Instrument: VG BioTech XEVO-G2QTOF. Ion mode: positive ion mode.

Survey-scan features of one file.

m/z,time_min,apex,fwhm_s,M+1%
130.122,1.69,8.5e2,3,-
153.040,1.69,6.3e2,2,-
130.123,1.71,8.0e2,2,-
182.081,1.71,6.6e2,2,-
332.134,1.73,1.3e3,3,-
319.214,1.74,9.8e2,3,18
241.154,1.74,5.0e2,1,-
244.080,1.75,5.2e2,3,-
130.049,1.75,5.3e2,2,-
111.080,1.75,5.0e2,2,-
241.156,1.76,6.8e2,1,-
136.074,1.76,5.6e2,2,-
101.023,1.77,7.8e2,2,-
158.964,1.77,6.3e2,1,-
136.076,1.78,5.5e2,2,-
165.054,1.78,1.2e3,3,20
229.155,1.79,5.1e2,2,-
241.154,1.80,1.2e3,9,-
142.050,1.81,6.8e2,5,-
176.092,1.81,5.7e2,3,-
141.958,1.81,5.1e2,5,-
170.044,1.82,1.7e3,5,8
166.069,1.82,5.0e2,1,-
229.156,1.83,6.3e2,4,-
93.070,1.83,6.1e2,2,-
415.203,1.83,6.1e2,2,-
415.208,1.85,6.3e2,3,-
268.104,1.85,1.1e3,3,-
198.148,1.86,5.2e2,1,16
133.104,1.87,6.1e2,3,-
86.096,1.87,1.8e3,6,-
206.102,1.87,9.8e2,4,-
181.049,1.87,1.3e3,3,-
128.950,1.88,5.1e2,1,-
276.106,1.89,8.6e2,1,-
116.070,1.89,9.0e2,4,-
276.108,1.90,8.3e2,1,17
276.104,1.90,8.3e2,2,-
152.056,1.91,6.1e2,2,-
229.155,1.91,9.6e2,3,-
161.044,1.91,5.3e2,3,-
198.148,1.92,5.0e2,3,-
125.023,1.92,7.5e2,2,-
256.155,1.92,6.2e2,2,-
200.164,1.93,7.9e2,4,21
141.958,1.93,7.1e2,3,-
198.148,1.93,7.3e2,2,-
171.064,1.93,5.3e2,3,-
202.180,1.93,5.0e2,3,-
130.122,1.93,7.6e2,3,-
256.153,1.93,8.8e2,3,-
140.107,1.94,8.1e2,3,-
229.154,1.95,1.1e3,4,-
163.039,1.96,7.7e2,2,-
116.071,1.97,5.4e2,1,-
375.176,1.97,8.1e2,2,37
273.105,1.97,5.6e2,1,19
170.082,1.98,5.1e2,2,-
197.083,1.98,1.0e3,1,-
130.966,1.98,6.4e2,11,-
180.087,2.00,9.4e2,2,-
125.065,2.00,8.7e2,6,-
197.080,2.00,9.5e2,4,-
163.038,2.00,1.1e3,4,-
273.108,2.00,5.1e2,2,-
249.124,2.01,7.4e2,4,-
256.153,2.01,6.1e2,1,28
211.060,2.01,1.2e3,4,-
169.103,2.01,5.5e2,1,-
232.097,2.01,8.5e2,4,-
249.123,2.02,1.0e3,2,-
175.086,2.02,1.8e3,3,-
150.055,2.02,1.5e3,6,-
605.228,2.03,6.1e2,1,-
422.143,2.03,5.6e2,3,18
605.238,2.03,5.4e2,2,-
169.104,2.04,9.5e2,3,-
371.146,2.05,6.5e2,1,-
432.221,2.05,6.1e2,2,37
209.090,2.05,5.7e2,1,-
303.080,2.05,6.3e2,1,-
383.145,2.05,9.2e2,3,-
116.070,2.05,6.6e2,2,-
371.143,2.07,5.1e2,1,26
303.083,2.08,5.0e2,1,-
342.141,2.08,1.0e3,3,-
181.049,2.09,1.2e3,4,-
121.064,2.09,6.6e2,2,-
180.088,2.09,6.0e2,3,-
306.118,2.11,1.2e3,4,11
281.112,2.11,5.3e2,3,-
249.124,2.15,9.0e2,4,-
163.039,2.16,1.5e3,5,-
370.245,2.16,8.0e2,3,28
355.102,2.17,5.1e2,2,26
200.131,2.18,5.8e2,1,-
139.039,2.19,1.4e3,3,-
413.195,2.20,9.0e2,1,-
306.181,2.20,6.1e2,1,-
206.048,2.20,1.0e3,3,-
252.143,2.21,1.5e3,3,-
158.081,2.22,5.9e2,2,-
130.966,2.22,6.1e2,3,-
167.071,2.24,8.6e2,2,-
308.197,2.25,9.9e2,4,-
167.069,2.26,6.5e2,1,-
121.084,2.27,1.6e3,2,-
131.049,2.28,1.1e3,3,11
150.091,2.28,1.2e3,3,-
149.060,2.28,1.0e3,3,13
183.065,2.28,6.3e2,2,-
121.065,2.29,6.4e2,3,-
251.140,2.29,5.1e2,3,-
542.225,2.30,1.2e3,2,-
163.039,2.31,6.7e2,2,-
301.611,2.31,5.7e2,2,-
603.221,2.31,1.3e3,2,-
198.084,2.32,7.7e2,3,-
603.223,2.34,9.9e2,2,-
165.054,2.34,8.4e2,4,-
306.181,2.34,6.2e2,2,-
137.060,2.34,5.5e2,5,-
603.210,2.34,1.0e3,2,38
355.145,2.36,5.7e2,1,-
130.968,2.36,5.5e2,1,-
227.103,2.37,9.0e2,3,-
389.158,2.38,6.8e2,4,-
333.140,2.38,9.0e2,1,-
331.079,2.39,5.6e2,3,-
346.034,2.39,5.3e2,1,-
279.135,2.40,1.7e3,2,-
333.145,2.40,1.3e3,3,-
169.050,2.40,9.6e2,2,-
234.117,2.40,6.8e2,1,-
113.059,2.41,7.2e2,2,-
202.108,2.41,5.3e2,3,-
137.023,2.42,8.1e2,3,-
250.130,2.42,9.9e2,6,-
253.146,2.44,7.7e2,3,-
163.039,2.44,1.4e3,4,17
661.173,2.44,6.9e2,1,-
355.150,2.44,8.1e2,2,-
674.144,2.44,5.5e2,1,-
195.064,2.45,5.1e2,2,-
517.154,2.45,6.0e2,3,26
660.247,2.45,8.4e2,2,-
177.055,2.46,8.3e2,3,-
481.205,2.46,1.4e3,3,-
661.163,2.46,5.3e2,1,56
658.156,2.46,6.9e2,4,45
660.257,2.46,6.8e2,2,-
706.257,2.47,5.3e2,1,38
674.152,2.47,6.3e2,3,-
661.183,2.47,7.1e2,1,-
232.097,2.48,6.5e2,2,-
125.065,2.49,7.2e2,1,-
676.245,2.50,1.0e3,2,32
250.124,2.50,9.8e2,2,-
128.950,2.50,5.2e2,3,-
838.298,2.50,6.2e2,1,-
661.174,2.50,5.5e2,2,-
583.270,2.50,5.5e2,1,-
676.242,2.51,8.5e2,2,-
660.190,2.51,5.6e2,1,-
838.285,2.51,6.2e2,1,-
130.966,2.51,7.3e2,4,-
141.959,2.52,5.3e2,2,-
660.176,2.53,9.7e2,1,-
251.136,2.54,6.8e2,1,-
206.045,2.54,1.5e3,4,24
224.091,2.54,8.2e2,2,-
128.951,2.55,5.7e2,1,-
438.142,2.56,5.9e2,3,-
281.100,2.56,5.2e2,3,-
660.163,2.58,5.2e2,0,-
660.241,2.58,7.5e2,1,-
204.033,2.58,6.4e2,2,-
158.961,2.60,1.7e3,30,-
281.149,2.61,1.1e3,3,-
281.151,2.63,1.1e3,4,-
453.640,2.64,8.5e2,2,51
166.094,2.64,6.5e2,3,-
709.192,2.64,5.0e2,2,-
224.128,2.65,6.0e2,1,-
229.154,2.65,5.0e2,1,-
438.134,2.65,6.4e2,1,-
182.117,2.65,1.3e3,2,-
298.097,2.65,8.0e2,3,-
709.201,2.66,7.0e2,3,25
449.039,2.66,6.5e2,1,-
179.034,2.66,1.6e3,4,-
408.015,2.66,6.5e2,2,-
822.309,2.66,6.1e2,3,-
353.090,2.66,1.2e3,1,-
763.108,2.66,5.2e2,1,-
151.075,2.67,7.1e2,3,-
1116.192,2.67,6.1e2,1,-
762.112,2.67,7.0e2,4,-
354.096,2.67,5.7e2,3,-
248.129,2.67,5.6e2,1,-
267.162,2.68,5.5e2,1,-
193.134,2.68,1.1e3,2,13
328.117,2.68,5.7e2,1,-
358.205,2.68,1.0e3,3,-
353.088,2.69,1.5e3,3,-
1116.205,2.69,9.4e2,1,-
460.159,2.69,5.3e2,1,-
145.028,2.69,1.1e3,3,-
240.099,2.69,5.5e2,1,-
193.134,2.69,6.5e2,1,-
499.129,2.69,5.0e2,1,-
1117.208,2.70,1.5e3,3,44
337.089,2.70,6.2e2,1,26
325.093,2.70,1.3e3,4,-
394.067,2.70,5.0e2,2,-
337.094,2.70,1.0e3,1,-
1115.206,2.70,7.3e2,2,-
235.145,2.70,8.1e2,2,-
328.120,2.70,7.4e2,2,-
289.109,2.70,6.6e2,1,-
449.198,2.70,5.9e2,2,-
288.017,2.71,6.8e2,3,-
1116.180,2.71,5.8e2,2,-
1114.188,2.71,5.0e2,2,-
358.210,2.71,6.1e2,1,-
346.132,2.71,1.3e3,4,19
353.090,2.71,1.3e3,1,-
478.171,2.71,1.1e3,3,-
288.170,2.71,1.1e3,4,-
460.162,2.72,7.6e2,1,-
354.092,2.72,6.0e2,3,-
461.185,2.73,5.0e2,1,-
449.196,2.73,5.9e2,1,-
472.249,2.74,5.2e2,2,-
460.170,2.74,5.2e2,1,-
307.169,2.74,1.1e3,3,23
289.112,2.74,6.7e2,2,-
661.181,2.74,5.6e2,1,-
438.140,2.74,8.4e2,3,-
281.153,2.74,5.1e2,1,-
132.044,2.75,1.2e3,2,13
502.253,2.75,1.0e3,2,30
130.966,2.75,5.0e2,2,-
158.961,2.76,1.1e3,2,-
658.167,2.77,5.8e2,1,-
463.213,2.78,5.9e2,1,-
207.102,2.78,5.0e2,2,-
562.286,2.78,5.7e2,1,28
485.254,2.78,5.1e2,1,29
355.100,2.78,5.7e2,1,18
516.195,2.78,5.0e2,1,-
559.194,2.79,5.4e2,1,-
159.091,2.79,1.1e3,3,-
463.207,2.79,5.6e2,3,-
574.270,2.79,6.0e2,2,-
120.057,2.79,6.8e2,4,-
521.278,2.81,8.4e2,3,35
190.080,2.81,6.2e2,1,-
137.059,2.83,5.0e2,1,-
158.081,2.84,8.0e2,3,-
709.203,2.85,5.3e2,1,30
660.163,2.86,6.1e2,2,-
418.244,2.86,7.6e2,2,-
556.281,2.86,5.2e2,1,39
709.196,2.87,5.5e2,2,-
550.287,2.87,1.2e3,2,-
773.206,2.88,1.8e3,1,-
178.057,2.90,7.6e2,1,-
222.116,2.90,1.0e3,3,-
660.176,2.91,5.6e2,2,-
453.637,2.91,5.0e2,2,76
478.180,2.92,6.5e2,1,-
137.059,2.93,1.5e3,3,10
775.227,2.93,9.0e2,1,-
514.193,2.93,8.4e2,1,-
130.969,2.93,5.2e2,1,-
478.170,2.93,1.8e3,3,-
465.102,2.93,5.3e2,2,-
183.065,2.93,5.7e2,3,-
494.166,2.94,6.7e2,3,-
627.152,2.94,7.6e2,2,-
775.203,2.94,5.2e2,1,49
514.189,2.94,1.3e3,1,33
775.219,2.95,1.2e3,2,-
514.196,2.95,1.2e3,2,36
490.173,2.95,5.8e2,2,-
775.229,2.95,7.0e2,1,24
460.160,2.95,6.4e2,1,30
460.165,2.96,6.9e2,1,-
236.146,2.96,5.2e2,2,-
514.188,2.97,6.9e2,1,33
460.159,2.99,4.9e2,0,-
130.966,2.99,5.4e2,5,-
158.961,2.99,1.5e3,9,-
235.142,3.01,6.3e2,1,-
110.020,3.02,5.2e2,6,-
503.258,3.02,1.3e3,2,-
265.152,3.02,9.5e2,1,-
840.322,3.02,8.7e2,3,-
265.155,3.03,1.0e3,3,-
478.169,3.03,8.5e2,3,-
822.312,3.04,5.2e2,3,42
450.112,3.04,1.0e3,2,18
854.333,3.04,8.1e2,2,-
130.158,3.04,5.2e2,4,-
339.106,3.04,9.9e2,2,-
760.220,3.04,7.9e2,3,-
473.245,3.04,7.9e2,2,15
596.172,3.04,5.0e2,1,-
165.054,3.05,1.3e3,1,16
193.049,3.05,1.3e3,3,-
822.304,3.05,6.6e2,1,-
595.165,3.05,1.4e3,2,-
309.089,3.05,7.6e2,1,-
822.321,3.06,5.3e2,1,-
506.197,3.06,9.4e2,2,27
450.114,3.06,5.5e2,1,-
762.108,3.07,5.8e2,1,-
190.050,3.07,1.1e3,3,17
175.148,3.08,1.6e3,3,18
1117.207,3.08,9.3e2,3,-
165.045,3.08,1.7e3,3,-
763.115,3.08,8.2e2,2,-
337.092,3.08,1.5e3,3,-
145.028,3.08,1.4e3,3,10
601.083,3.08,6.8e2,3,-
558.112,3.08,7.0e2,1,-
472.249,3.09,5.4e2,1,-
543.135,3.09,5.1e2,2,-
270.008,3.09,5.9e2,1,-
169.049,3.09,1.2e3,3,-
736.158,3.09,7.7e2,2,71
551.120,3.09,6.8e2,3,-
506.204,3.09,6.9e2,1,-
498.195,3.09,5.7e2,2,-
394.061,3.09,8.4e2,4,-
762.103,3.09,6.4e2,2,-
270.002,3.09,5.2e2,2,-
1116.203,3.10,9.4e2,3,-
561.112,3.10,6.4e2,1,-
401.162,3.10,6.2e2,4,-
561.108,3.10,5.9e2,2,-
854.320,3.10,5.7e2,1,-
532.178,3.10,5.0e2,1,46
179.034,3.10,8.2e2,4,-
728.169,3.11,6.7e2,3,-
498.204,3.11,5.2e2,1,-
270.005,3.11,5.8e2,1,-
502.248,3.11,1.3e3,1,29
354.095,3.11,1.1e3,1,-
854.330,3.11,5.7e2,5,-
532.185,3.12,7.9e2,1,49
365.063,3.13,8.1e2,4,-
344.133,3.13,6.9e2,3,-
822.300,3.15,5.6e2,2,-
822.314,3.15,7.2e2,3,-
503.258,3.17,1.4e3,4,-
760.240,3.17,5.9e2,1,-
450.110,3.17,6.6e2,1,-
504.269,3.18,6.1e2,3,-
536.260,3.18,1.1e3,4,-
504.258,3.18,5.5e2,3,-
611.167,3.19,1.6e3,1,-
191.107,3.19,1.1e3,3,-
449.111,3.19,9.0e2,1,36
500.230,3.19,5.1e2,1,-
149.096,3.19,5.0e2,3,-
131.085,3.20,6.7e2,3,-
1014.346,3.20,6.1e2,3,-
427.137,3.20,8.9e2,3,-
163.078,3.20,5.1e2,1,-
131.088,3.21,7.0e2,1,-
179.056,3.21,7.1e2,1,-
1014.365,3.22,5.5e2,1,-
407.075,3.22,1.3e3,2,-
368.110,3.22,8.0e2,3,-
500.240,3.22,6.9e2,2,-
145.028,3.23,8.5e2,3,-
442.111,3.24,5.0e2,1,-
470.234,3.24,5.1e2,1,-
130.967,3.25,5.4e2,1,-
421.193,3.25,9.0e2,1,-
631.194,3.25,6.6e2,1,-
279.139,3.26,8.8e2,3,-
427.143,3.26,1.2e3,2,-
449.220,3.26,6.9e2,3,-
201.163,3.26,5.3e2,2,-
180.101,3.26,5.3e2,2,-
307.011,3.26,5.1e2,1,-
443.115,3.26,9.7e2,1,-
97.028,3.26,8.7e2,2,-
451.221,3.26,8.0e2,1,-
115.039,3.26,5.9e2,2,-
442.119,3.26,1.5e3,1,-
425.144,3.26,7.0e2,1,-
697.255,3.26,5.3e2,1,33
265.093,3.27,1.1e3,2,-
145.049,3.27,9.2e2,4,-
403.161,3.27,7.6e2,3,-
241.067,3.27,6.8e2,1,-
